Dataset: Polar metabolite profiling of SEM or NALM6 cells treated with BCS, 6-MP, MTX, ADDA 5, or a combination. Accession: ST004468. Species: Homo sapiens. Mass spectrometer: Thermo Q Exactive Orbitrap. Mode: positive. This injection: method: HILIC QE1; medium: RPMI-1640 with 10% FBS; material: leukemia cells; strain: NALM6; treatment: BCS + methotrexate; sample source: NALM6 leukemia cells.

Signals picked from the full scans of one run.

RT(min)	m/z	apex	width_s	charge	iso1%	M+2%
2.04	115.075	2.3e5	19	-	-	-
2.04	536.503	2.2e5	14	-	-	-
2.04	239.139	2.2e5	82	-	-	-
2.04	147.080	2.1e5	46	-	-	-
2.04	676.453	1.8e5	10	-	-	-
2.04	354.227	1.8e5	34	-	-	-
2.07	572.334	6.1e5	13	-	-	-
2.07	329.004	5.7e5	14	-	-	-
2.07	532.084	4.9e5	10	-	-	-
2.07	272.221	4.3e5	8	-	-	-
2.07	550.349	4.2e5	11	-	-	-
2.07	254.211	4.2e5	6	-	-	-
2.07	387.192	3.9e5	10	-	-	-
2.07	524.334	3.6e5	10	-	-	-
2.07	336.325	3.6e5	16	-	-	-
2.07	269.210	3.2e5	13	-	-	-
2.07	378.987	3.1e5	10	-	-	-
2.07	251.200	2.7e5	10	-	-	-
2.07	278.094	2.7e5	6	-	-	-
2.07	473.083	2.6e5	8	-	-	-
2.07	528.307	2.6e5	8	-	-	-
2.07	255.195	1.7e5	6	-	-	-
2.09	327.007	8.1e5	11	-	-	-
2.09	393.158	8.0e5	10	-	-	-
2.09	114.037	5.2e5	8	-	-	-
2.09	312.325	5.0e5	11	-	-	-
2.09	386.020	4.2e5	8	-	-	-
2.09	277.200	3.9e5	10	-	-	-
2.09	332.069	3.8e5	8	-	-	-
2.09	401.341	3.5e5	13	-	-	-
2.09	255.159	3.4e5	10	-	-	-
2.09	294.227	3.3e5	11	-	-	-
2.09	241.179	3.0e5	6	-	-	-
2.09	477.379	2.9e5	8	-	-	-
2.09	291.252	2.7e5	6	-	-	-
2.09	237.184	2.6e5	11	-	-	-
2.09	429.086	2.2e5	8	-	-	-
2.09	300.216	2.1e5	14	-	-	-
2.12	240.195	2.1e5	8	-	-	-
2.14	302.243	8.0e5	8	-	-	-
2.14	330.054	7.8e5	13	-	-	-
2.14	293.195	7.4e5	10	-	-	-
2.14	332.148	7.2e5	11	-	-	-
2.14	250.062	5.9e5	8	-	-	-
2.14	356.014	5.1e5	10	-	-	-
2.14	163.148	5.0e5	10	-	-	-
2.14	384.295	4.9e5	8	-	-	-
2.14	112.087	4.7e5	18	-	-	-
2.14	485.357	4.4e5	10	-	-	-
2.14	546.354	4.2e5	11	-	-	-
2.14	195.138	4.0e5	13	-	-	-
2.14	318.054	3.8e5	13	-	-	-
2.14	310.222	3.7e5	8	-	-	-
2.14	279.179	3.6e5	8	-	-	-
2.14	181.158	3.4e5	13	-	-	-
2.14	401.108	3.2e5	8	-	-	-
2.14	326.253	3.0e5	6	-	-	-
2.14	522.319	2.9e5	10	-	-	-
2.14	227.164	2.9e5	10	-	-	-
2.14	102.091	2.7e5	30	-	-	-
2.14	172.133	2.6e5	30	-	-	-
2.14	213.148	2.5e5	8	-	-	-
2.14	308.279	2.3e5	8	-	-	-
2.14	121.101	2.2e5	14	-	-	-
2.14	211.133	2.2e5	10	-	-	-
2.14	354.248	2.2e5	6	-	-	-
2.14	258.206	2.0e5	8	-	-	-
2.14	135.080	1.9e5	105	-	-	-
2.17	431.101	8.4e5	10	-	-	-
2.17	309.126	7.5e5	6	-	-	-
2.17	118.065	7.0e5	14	-	-	-
2.17	242.174	7.0e5	11	-	-	-
2.17	320.069	7.0e5	6	-	-	-
2.17	192.138	6.9e5	10	-	-	-
2.17	584.107	6.3e5	8	-	-	-
2.17	295.211	6.1e5	10	-	-	-
2.17	494.323	5.8e5	10	-	-	-
2.17	209.153	5.6e5	11	-	-	-
2.17	214.180	5.3e5	10	-	-	-
2.17	520.333	5.2e5	10	-	-	-
2.17	450.096	4.6e5	8	-	-	-
2.17	269.138	4.4e5	8	-	-	-
2.17	208.169	4.4e5	10	-	-	-
2.17	564.358	4.4e5	6	-	-	-
2.17	251.102	4.3e5	10	-	-	-
2.17	378.075	4.1e5	13	-	-	-
2.17	126.102	3.6e5	22	-	-	-
2.17	167.106	3.6e5	10	-	-	-
2.17	517.120	3.4e5	8	-	-	-
2.17	193.158	3.2e5	16	-	-	-
2.17	294.115	3.0e5	61	-	-	-
2.17	181.122	3.0e5	13	-	-	-
2.17	608.386	2.7e5	16	-	-	-
2.17	288.253	2.7e5	8	-	-	-
2.17	112.075	2.6e5	40	-	-	-
2.17	260.185	2.4e5	10	-	-	-
2.17	120.102	2.3e5	30	-	-	-
2.17	211.169	2.1e5	26	-	-	-
2.17	117.066	2.0e5	13	-	-	-
2.17	272.185	1.6e5	6	-	-	-
2.17	175.148	1.6e5	13	-	-	-
2.17	128.070	1.5e5	10	-	-	-
2.20	236.047	4.4e5	8	-	-	-
2.20	515.068	3.8e5	8	-	-	-
2.20	184.169	3.2e5	16	-	-	-
2.20	131.085	1.8e5	16	-	-	-
2.23	139.073	8.9e5	6	-	-	-
2.23	111.066	8.6e5	26	-	-	-
2.23	445.051	6.3e5	10	-	-	-
2.23	368.036	6.0e5	8	-	-	-
2.23	369.351	5.3e5	18	-	-	-
2.23	124.078	5.1e5	22	-	-	-
2.23	476.306	4.5e5	6	-	-	-
2.23	225.196	4.3e5	14	-	-	-
2.23	76.039	4.0e5	27	-	-	-
2.23	122.071	3.4e5	29	-	-	-
2.23	163.133	3.0e5	6	-	-	-
2.23	529.047	2.9e5	8	-	-	-
2.23	137.096	2.4e5	13	-	-	-
2.23	98.047	1.9e5	16	-	-	-
2.23	200.164	1.8e5	21	-	-	-
2.23	403.070	1.7e5	8	-	-	-
2.23	413.021	1.6e5	14	-	-	-
2.25	432.280	7.6e5	6	-	-	-
2.25	124.123	6.4e5	10	-	-	-
2.25	85.076	6.0e5	30	-	-	-
2.25	99.055	5.7e5	22	-	-	-
2.25	216.195	5.5e5	8	-	-	-
2.25	343.295	5.1e5	8	-	-	-
2.25	364.059	4.2e5	6	-	-	-
2.25	336.155	4.1e5	6	-	-	-
2.25	258.169	4.1e5	11	-	-	-
2.25	216.159	4.1e5	6	-	-	-
2.25	528.179	4.0e5	8	-	-	-
2.25	124.096	3.8e5	24	-	-	-
2.25	302.196	3.0e5	13	-	-	-
2.25	115.050	2.8e5	32	-	-	-
2.25	365.008	2.4e5	8	-	-	-
2.25	243.206	2.2e5	8	-	-	-
2.25	84.044	2.1e5	14	-	-	-
2.25	119.081	2.0e5	8	-	-	-
2.25	136.021	1.7e5	19	-	-	-
2.25	155.106	1.6e5	10	-	-	-
2.28	222.031	7.8e5	8	-	-	-
2.28	405.140	7.6e5	11	-	-	-
2.28	350.080	7.3e5	8	-	-	-
2.28	219.056	4.3e5	8	-	-	-
2.28	327.201	4.1e5	8	-	-	-
2.28	506.086	3.1e5	6	-	-	-
2.28	419.119	2.9e5	6	-	-	-
2.28	222.123	2.4e5	8	-	-	-
2.28	228.159	1.8e5	11	-	-	-
2.31	255.061	8.7e5	16	-	-	-
2.31	283.175	8.1e5	11	-	-	-
2.31	252.097	4.1e5	11	-	-	-
2.31	296.087	4.0e5	19	-	-	-
2.31	523.079	3.8e5	21	-	-	-
2.31	328.077	3.6e5	13	-	-	-
2.31	282.108	3.5e5	26	-	-	-
2.31	280.092	3.4e5	18	-	-	-
2.31	287.232	3.2e5	19	-	-	-
2.31	288.082	2.7e5	13	-	-	-
2.31	256.069	2.7e5	13	-	-	-
2.31	241.045	2.6e5	13	-	-	-
2.31	421.134	2.4e5	24	-	-	-
2.31	197.103	1.4e5	8	-	-	-
2.33	314.098	1.9e5	13	-	-	-
2.39	256.175	5.7e5	8	-	-	-
2.39	193.143	4.7e5	11	-	-	-
2.39	355.172	2.7e5	18	-	-	-
2.39	180.102	2.1e5	14	-	-	-
2.39	251.175	2.0e5	8	-	-	-
2.39	312.082	1.9e5	14	-	-	-
2.39	437.076	1.7e5	13	-	-	-
2.39	844.651	1.5e5	16	-	-	-
2.39	310.102	1.3e5	13	-	-	-
2.41	833.587	6.4e5	8	-	-	-
2.41	431.036	6.3e5	22	-	-	-
2.41	830.567	6.0e5	13	-	-	-
2.41	813.682	4.8e5	6	-	-	-
2.41	232.108	3.7e5	10	-	-	-
2.41	296.123	3.6e5	43	-	-	-
2.41	261.134	3.5e5	14	-	-	-
2.41	315.010	3.3e5	11	-	-	-
2.41	435.150	2.5e5	22	-	-	-
2.41	261.048	2.3e5	18	-	-	-
2.41	286.097	1.7e5	13	-	-	-
2.41	308.087	1.6e5	10	-	-	-
2.41	180.065	1.4e5	11	-	-	-
2.41	262.082	1.2e5	14	-	-	-
2.44	211.045	7.5e5	10	-	-	-
2.44	295.053	5.2e5	14	-	-	-
2.44	298.103	5.0e5	16	-	-	-
2.44	150.078	3.9e5	14	-	-	-
2.44	264.098	3.7e5	18	-	-	-
2.44	261.086	3.6e5	13	-	-	-
2.44	193.060	3.6e5	11	-	-	-
2.44	404.031	3.5e5	18	-	-	-
2.44	327.022	3.5e5	8	-	-	-
2.44	543.067	2.9e5	14	-	-	-
2.44	279.058	2.5e5	13	-	-	-
2.44	299.003	2.4e5	13	-	-	-
2.44	394.070	2.1e5	21	-	-	-
2.44	409.030	1.8e5	10	-	-	-
2.44	277.043	1.8e5	13	-	-	-
2.44	278.077	1.6e5	11	-	-	-
2.44	156.138	1.6e5	11	-	-	-
2.44	254.076	1.6e5	14	-	-	-
2.44	363.078	1.5e5	11	-	-	-
2.47	239.056	7.6e5	11	-	-	-
2.47	240.063	7.4e5	19	-	-	-
2.47	238.966	1.9e5	13	-	-	-
2.47	221.055	1.9e5	45	-	-	-
2.47	247.119	1.8e5	10	-	-	-
2.47	137.059	1.7e5	8	-	-	-
2.49	147.055	4.2e5	22	-	-	-
2.49	164.082	2.6e5	11	-	-	-
2.52	220.071	4.7e5	14	-	-	-
2.52	239.085	4.5e5	11	-	-	-
2.52	174.148	4.1e5	18	-	-	-
2.52	309.107	3.3e5	23	-	-	-
2.52	288.289	2.0e5	14	-	-	-
2.52	136.075	1.9e5	11	-	-	-
2.52	276.097	1.5e5	10	-	-	-
2.55	178.097	7.1e5	13	-	-	-
2.55	196.096	6.1e5	13	-	-	-
2.55	184.060	4.5e5	18	-	-	-
2.55	278.113	4.3e5	23	-	-	-
2.55	212.149	3.7e5	10	-	-	-
2.55	233.092	2.8e5	40	-	-	-
2.55	181.097	2.4e5	26	-	-	-
2.55	294.108	2.1e5	58	-	-	-
2.55	408.140	2.0e5	11	-	-	-
2.55	126.066	1.9e5	6	-	-	-
2.55	820.618	1.6e5	16	-	-	-
2.55	470.048	1.5e5	11	-	-	-
2.57	167.073	7.0e5	21	-	-	-
2.57	295.092	5.5e5	19	-	-	-
2.57	237.098	4.6e5	13	-	-	-
2.57	478.091	4.2e5	24	-	-	-
2.57	176.081	4.2e5	14	-	-	-
2.57	274.273	3.9e5	14	-	-	-
2.57	413.126	3.4e5	6	-	-	-
2.57	240.180	3.4e5	11	-	-	-
2.57	238.118	3.0e5	14	-	-	-
2.57	351.082	2.9e5	19	-	-	-
2.57	208.016	2.4e5	16	-	-	-
2.57	311.087	2.3e5	19	-	-	-
2.57	423.150	2.3e5	23	-	-	-
2.57	235.107	2.2e5	16	-	-	-
2.57	128.034	1.4e5	11	-	-	-
2.60	554.107	7.3e5	21	-	-	-
2.60	221.091	6.9e5	13	-	-	-
2.60	721.506	6.1e5	21	-	-	-
2.60	167.091	5.0e5	11	-	-	-
2.60	249.086	4.7e5	18	-	-	-
2.60	280.100	4.4e5	23	-	-	-
2.60	322.103	4.0e5	24	-	-	-
2.60	222.087	3.6e5	13	-	-	-
2.60	858.597	3.4e5	11	-	-	-
2.60	537.191	3.3e5	34	-	-	-
2.60	333.155	3.2e5	14	-	-	-
2.60	356.167	3.2e5	26	-	-	-
2.60	540.135	3.1e5	10	-	-	-
2.60	395.054	2.9e5	19	-	-	-
2.60	720.551	2.5e5	26	-	-	-
2.60	343.077	2.4e5	18	-	-	-
2.60	84.620	2.4e5	10	-	-	-
2.60	831.571	2.4e5	8	-	-	-
2.60	681.482	2.4e5	24	-	-	-
2.60	229.199	2.2e5	86	-	-	-
2.60	289.129	2.1e5	11	-	-	-
2.60	792.553	2.1e5	13	-	-	-
2.60	270.116	2.0e5	50	-	-	-
2.60	292.092	1.9e5	16	-	-	-
2.60	708.510	1.8e5	21	-	-	-
2.60	771.568	1.8e5	11	-	-	-
2.60	797.587	1.7e5	11	-	-	-
2.60	152.016	1.7e5	8	-	-	-
2.60	86.951	1.7e5	21	-	-	-
2.60	410.373	1.7e5	23	-	-	-
2.60	795.572	1.7e5	14	-	-	-
2.60	338.157	1.7e5	61	-	-	-
2.60	503.230	1.6e5	21	-	-	-
2.60	754.535	1.6e5	18	-	-	-
2.60	278.120	1.6e5	11	-	-	-
2.60	193.158	1.4e5	18	-	-	-
2.63	170.117	4.5e5	26	-	-	-
2.63	221.169	3.5e5	11	-	-	-
2.63	152.070	2.2e5	14	-	-	-
2.63	117.102	2.1e5	66	-	-	-
2.63	522.251	2.0e5	19	-	-	-
2.63	312.126	1.6e5	11	-	-	-
2.63	157.133	1.3e5	16	-	-	-
2.65	206.092	8.5e5	14	-	-	-
2.65	138.078	8.5e5	10	-	-	-
2.65	210.069	7.8e5	10	-	-	-
2.65	524.097	7.7e5	19	1	24	-
2.65	267.097	7.7e5	14	-	-	-
2.65	340.144	6.8e5	10	-	-	-
2.65	167.071	6.4e5	11	-	-	-
2.65	167.088	6.2e5	14	-	-	-
2.65	171.112	6.2e5	67	-	-	-
2.65	224.102	5.8e5	10	-	-	-
2.65	518.256	5.5e5	31	1	30	-
2.65	281.139	5.4e5	18	-	-	-
2.65	722.510	4.6e5	14	-	-	-
2.65	790.621	4.5e5	14	-	-	-
2.65	236.103	4.5e5	16	-	-	-
2.65	659.074	3.7e5	19	-	-	-
2.65	502.243	3.1e5	48	-	-	-
2.65	349.150	3.0e5	10	-	-	-
2.65	113.107	2.7e5	37	-	-	-
2.65	771.605	2.6e5	27	-	-	-
2.65	178.061	2.6e5	10	-	-	-
2.65	167.025	2.6e5	10	-	-	-
2.65	393.069	2.5e5	10	-	-	-
2.65	191.081	2.5e5	16	-	-	-
2.65	631.079	2.4e5	13	-	-	-
2.65	172.096	2.4e5	14	-	-	-
2.65	166.086	2.3e5	16	-	-	-
2.65	226.118	2.3e5	16	-	-	-
2.65	220.108	2.2e5	29	-	-	-
2.65	284.124	2.0e5	46	-	-	-
2.65	559.058	2.0e5	13	-	-	-
2.65	192.076	2.0e5	34	-	-	-
2.65	314.341	2.0e5	10	-	-	-
2.65	721.591	2.0e5	8	-	-	-
2.65	211.107	2.0e5	26	-	-	-
2.65	238.089	2.0e5	48	-	-	-
2.65	89.059	1.9e5	14	-	-	-
2.65	240.097	1.8e5	11	-	-	-
2.65	428.384	1.8e5	26	-	-	-
2.65	253.128	1.7e5	11	-	-	-
2.65	352.059	1.7e5	21	-	-	-
2.65	75.100	1.7e5	45	-	-	-
2.65	385.096	1.6e5	14	-	-	-
2.65	147.091	1.5e5	42	-	-	-
2.68	355.005	7.4e5	18	-	-	-
2.68	208.108	7.3e5	14	-	-	-
2.68	420.331	5.4e5	56	1	34	-
2.68	138.055	5.2e5	16	-	-	-
2.68	135.055	5.0e5	14	-	-	-
2.68	193.077	4.7e5	11	-	-	-
2.68	310.110	3.9e5	50	-	-	-
2.68	506.256	3.5e5	37	-	-	-
2.68	271.055	3.3e5	14	-	-	-
2.68	475.074	3.2e5	16	-	-	-
2.68	127.086	2.9e5	14	-	-	-
2.68	119.060	2.5e5	23	-	-	-
2.68	330.336	2.3e5	37	-	-	-
2.68	226.082	2.2e5	11	-	-	-
2.68	142.122	2.0e5	26	-	-	-
2.68	664.456	1.8e5	14	-	-	-
2.68	228.232	1.6e5	16	-	-	-
2.68	367.059	1.5e5	18	-	-	-
2.71	378.169	2.6e5	42	-	-	-
2.71	188.128	2.1e5	39	-	-	-
2.73	160.075	3.6e5	10	-	-	-
2.73	435.219	3.4e5	35	-	-	-
2.73	181.026	1.9e5	8	-	-	-
2.73	124.075	1.6e5	10	-	-	-
2.76	138.091	6.6e5	13	-	-	-
2.76	130.086	4.6e5	14	-	-	-
2.76	124.077	3.4e5	10	-	-	-
2.76	124.072	3.3e5	48	-	-	-
2.76	103.086	2.4e5	46	-	-	-
2.76	282.115	1.8e5	26	-	-	-
2.76	196.006	1.2e5	16	-	-	-
2.79	151.050	4.3e5	18	-	-	-
2.79	85.076	4.0e5	19	-	-	-
2.79	351.064	3.2e5	24	-	-	-
2.79	189.113	3.0e5	14	-	-	-
2.79	161.082	1.7e5	13	-	-	-
2.79	169.133	1.7e5	13	-	-	-
2.79	131.085	1.6e5	10	-	-	-
2.81	168.123	7.8e5	13	-	-	-
2.81	227.102	7.7e5	32	-	-	-
2.81	225.086	7.6e5	14	-	-	-
2.81	199.107	6.6e5	18	-	-	-
2.81	418.070	6.4e5	18	-	-	-
2.81	283.092	5.7e5	16	-	-	-
2.81	229.070	4.6e5	11	-	-	-
2.81	208.154	4.5e5	11	-	-	-
2.81	438.220	3.5e5	35	-	-	-
2.81	139.123	3.5e5	51	-	-	-
2.81	182.092	3.1e5	27	-	-	-
2.81	226.070	2.6e5	18	-	-	-
2.81	127.050	2.4e5	24	-	-	-
2.81	112.075	2.4e5	56	-	-	-
2.81	207.076	2.4e5	26	-	-	-
2.81	280.129	2.4e5	32	-	-	-
2.81	203.175	2.3e5	11	-	-	-
2.81	278.074	2.2e5	11	-	-	-
2.81	468.106	2.1e5	26	-	-	-
2.81	223.107	2.0e5	11	-	-	-
2.81	267.083	2.0e5	16	-	-	-
2.81	354.227	1.5e5	11	-	-	-
2.81	234.148	1.2e5	11	-	-	-
2.84	114.066	8.1e5	13	-	-	-
